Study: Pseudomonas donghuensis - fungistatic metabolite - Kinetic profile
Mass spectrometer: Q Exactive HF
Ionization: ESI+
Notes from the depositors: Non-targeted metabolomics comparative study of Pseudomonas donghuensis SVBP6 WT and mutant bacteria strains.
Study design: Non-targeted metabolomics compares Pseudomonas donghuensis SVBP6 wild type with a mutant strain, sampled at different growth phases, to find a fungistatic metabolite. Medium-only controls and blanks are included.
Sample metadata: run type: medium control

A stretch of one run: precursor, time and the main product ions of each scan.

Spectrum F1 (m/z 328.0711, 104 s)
MZ <- c(253.9980, 210.0085, 226.0030, 70.0657, 272.0076, 228.0192, 153.0665, 223.1778, 239.0086, 289.2834, 220.8430, 285.0128, 220.8110, 244.0136, 96.0711, 64.9084, 135.0935)
abundance <- c(1.000, 0.294, 0.288, 0.138, 0.110, 0.104, 0.091, 0.072, 0.065, 0.064, 0.057, 0.054, 0.051, 0.048, 0.048, 0.045, 0.043)

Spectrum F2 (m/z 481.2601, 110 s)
MZ <- c(481.2592, 463.2487, 303.3182, 219.2104, 417.2419, 144.9205, 389.2496, 346.3295)
abundance <- c(1.000, 0.215, 0.120, 0.116, 0.111, 0.064, 0.063, 0.052)

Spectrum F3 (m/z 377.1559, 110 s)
MZ <- c(216.0879, 345.1274, 377.1559, 223.1719, 349.0834, 135.9867, 54.0240)
abundance <- c(1.000, 0.187, 0.103, 0.088, 0.054, 0.041, 0.040)

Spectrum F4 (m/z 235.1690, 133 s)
MZ <- c(235.1687, 57.0704, 179.1066, 120.0809, 222.7595)
abundance <- c(1.000, 0.364, 0.354, 0.105, 0.068)

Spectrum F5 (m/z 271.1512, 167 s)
MZ <- c(271.1515, 219.1831, 253.0959, 211.0860)
abundance <- c(1.000, 0.258, 0.126, 0.068)

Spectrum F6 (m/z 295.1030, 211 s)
MZ <- c(283.0299, 133.0646, 91.0580, 266.9990, 281.0506, 73.0473, 225.0424, 223.1452, 223.1652, 64.0603, 55.0648)
abundance <- c(1.000, 0.322, 0.311, 0.303, 0.191, 0.163, 0.144, 0.076, 0.069, 0.055, 0.047)

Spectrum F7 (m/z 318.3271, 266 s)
MZ <- c(318.3290, 88.0762, 106.0865, 220.8413, 107.0901, 60.0451, 57.0705, 270.2786, 71.0861, 108.0911, 89.0796, 72.0894, 70.0657, 85.1020, 311.3662, 56.0499, 89.9366)
abundance <- c(1.000, 0.209, 0.200, 0.188, 0.172, 0.146, 0.127, 0.120, 0.115, 0.112, 0.090, 0.080, 0.065, 0.064, 0.063, 0.054, 0.053)

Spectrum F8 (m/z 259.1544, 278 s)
MZ <- c(74.0969, 171.0137, 169.0345, 155.0190, 199.0448, 197.0661, 227.0758, 225.0967, 156.9980, 172.9932, 183.0502, 153.0035, 57.0705, 179.0551, 181.0348, 151.0238, 207.0871, 253.1279, 165.0395, 71.0862, 185.0285)
abundance <- c(1.000, 0.669, 0.367, 0.359, 0.247, 0.229, 0.214, 0.180, 0.168, 0.153, 0.149, 0.108, 0.103, 0.093, 0.090, 0.087, 0.080, 0.080, 0.080, 0.045, 0.040)

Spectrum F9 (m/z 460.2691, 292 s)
MZ <- c(119.0856, 135.0800, 219.2638, 107.0856)
abundance <- c(1.000, 0.269, 0.127, 0.066)

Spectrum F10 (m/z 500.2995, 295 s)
MZ <- c(86.0969, 119.0851, 223.1767, 332.7820, 382.8528, 286.9277, 453.7403, 263.2957, 245.7742)
abundance <- c(1.000, 0.136, 0.132, 0.069, 0.063, 0.061, 0.060, 0.059, 0.055)

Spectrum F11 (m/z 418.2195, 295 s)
MZ <- c(119.0857, 120.0890, 121.0923, 219.8132, 122.0959)
abundance <- c(1.000, 0.929, 0.264, 0.090, 0.052)

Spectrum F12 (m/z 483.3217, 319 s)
MZ <- c(225.0655, 243.0766, 318.2782, 120.0446, 346.2741, 140.0340, 138.0543, 220.8762, 465.3083, 370.2733, 303.3222, 461.0156, 240.7730, 65.9008, 82.8802)
abundance <- c(1.000, 0.642, 0.506, 0.490, 0.356, 0.119, 0.111, 0.105, 0.069, 0.065, 0.064, 0.064, 0.062, 0.056, 0.051)
